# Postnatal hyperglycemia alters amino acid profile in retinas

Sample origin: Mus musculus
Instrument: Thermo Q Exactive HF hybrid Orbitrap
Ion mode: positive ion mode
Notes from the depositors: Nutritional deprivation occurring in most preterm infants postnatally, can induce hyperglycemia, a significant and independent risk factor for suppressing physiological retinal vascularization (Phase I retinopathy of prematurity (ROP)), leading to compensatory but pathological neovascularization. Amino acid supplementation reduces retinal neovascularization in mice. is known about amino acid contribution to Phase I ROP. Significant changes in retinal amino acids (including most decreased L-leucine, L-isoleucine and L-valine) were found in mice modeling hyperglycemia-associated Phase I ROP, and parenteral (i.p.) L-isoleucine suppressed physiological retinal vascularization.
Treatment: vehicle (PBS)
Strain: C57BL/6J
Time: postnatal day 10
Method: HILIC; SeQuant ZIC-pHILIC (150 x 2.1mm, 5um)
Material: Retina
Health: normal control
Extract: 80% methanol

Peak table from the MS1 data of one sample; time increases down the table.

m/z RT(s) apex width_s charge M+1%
191.066 747 4.6e5 13 1 5
371.036 747 2.5e5 13 1 8
234.077 747 1.6e5 37 - -
332.156 747 1.4e5 14 1 12
388.181 747 1.4e5 13 1 17
213.048 747 1.1e5 13 - -
149.056 747 1.1e5 14 - -
188.115 747 8.3e4 12 2 22
302.164 747 8.0e4 15 2 22
128.954 747 7.9e4 14 - -
381.079 747 6.4e4 13 - -
284.085 747 6.4e4 15 - -
277.046 747 6.1e4 13 - -
245.042 747 5.9e4 14 - -
284.171 747 4.9e4 15 - -
298.096 747 4.9e4 21 - -
162.984 747 4.2e4 39 - -
393.018 747 4.2e4 11 - -
156.042 747 4.1e4 10 - -
169.986 747 3.7e4 15 - -
330.072 747 3.7e4 18 - -
255.064 748 4.7e5 13 1 5
162.087 750 6.2e4 13 - -
255.008 751 9.8e4 14 - -
450.127 752 1.2e5 15 1 16
253.008 752 1.2e5 12 - -
450.158 752 9.9e4 13 1 18
276.166 752 8.2e4 15 - -
146.165 752 3.9e4 23 - -
472.109 752 3.8e4 10 - -
260.074 752 3.6e4 13 - -
257.074 754 1.4e5 9 - -
231.026 754 1.2e5 14 - -
244.165 754 8.1e4 21 1 12
490.073 754 6.0e4 10 - -
309.137 754 4.9e4 29 - -
304.100 754 4.3e4 12 - -
134.081 755 2.0e5 15 - -
185.990 755 1.6e5 9 - -
156.113 755 4.9e4 19 - -
241.985 757 7.2e4 9 - -
248.053 757 6.5e4 28 - -
270.100 757 5.5e4 14 - -
233.027 757 4.7e4 23 - -
277.139 758 1.5e5 12 1 10
327.009 758 8.9e4 11 - -
303.177 758 7.0e4 12 - -
148.072 758 5.9e4 15 - -
273.119 758 4.5e4 15 - -
347.167 758 4.4e4 13 - -
241.048 759 3.1e5 15 1 6
446.046 759 1.9e5 11 - -
205.035 759 1.6e5 16 - -
292.113 759 1.2e5 15 - -
257.153 759 1.0e5 39 - -
466.021 759 8.4e4 9 - -
275.171 759 7.4e4 9 - -
587.066 759 6.1e4 8 - -
364.994 759 6.1e4 10 - -
120.966 759 4.7e4 33 - -
158.129 759 4.7e4 25 - -
382.068 759 3.9e4 12 - -
156.042 759 3.6e4 12 - -
172.072 761 4.2e5 15 1 5
106.087 761 3.4e5 26 - -
343.012 761 1.6e5 11 - -
325.092 761 1.1e5 11 - -
181.083 761 3.6e4 15 - -
220.003 762 3.8e5 12 - -
565.084 762 1.6e5 10 - -
184.118 762 9.5e4 11 - -
212.150 762 5.2e4 16 - -
422.224 762 4.4e4 15 - -
706.104 762 4.3e4 8 - -
353.114 763 2.3e5 10 - -
282.118 763 2.1e5 12 1 13
212.038 763 5.2e4 44 - -
663.061 763 4.0e4 8 - -
213.098 765 4.3e5 136 - -
281.103 765 1.3e5 14 - -
230.095 765 7.6e4 111 - -
372.045 765 6.4e4 18 - -
522.041 765 5.1e4 8 - -
545.987 765 3.9e4 14 - -
403.004 765 3.7e4 11 - -
278.124 766 9.5e4 33 1 11
184.119 766 8.7e4 5 - -
184.029 766 7.2e4 19 - -
261.108 766 4.6e4 14 - -
210.061 766 4.2e4 27 - -
381.022 766 4.0e4 10 - -
141.996 767 2.0e5 12 - -
97.029 767 1.6e5 14 - -
299.970 767 8.6e4 21 - -
422.978 767 6.3e4 11 - -
465.078 767 3.6e4 15 - -
261.119 767 3.5e4 12 - -
324.059 769 4.3e5 14 1 10
221.077 769 1.8e5 15 1 7
338.076 769 1.0e5 13 1 9
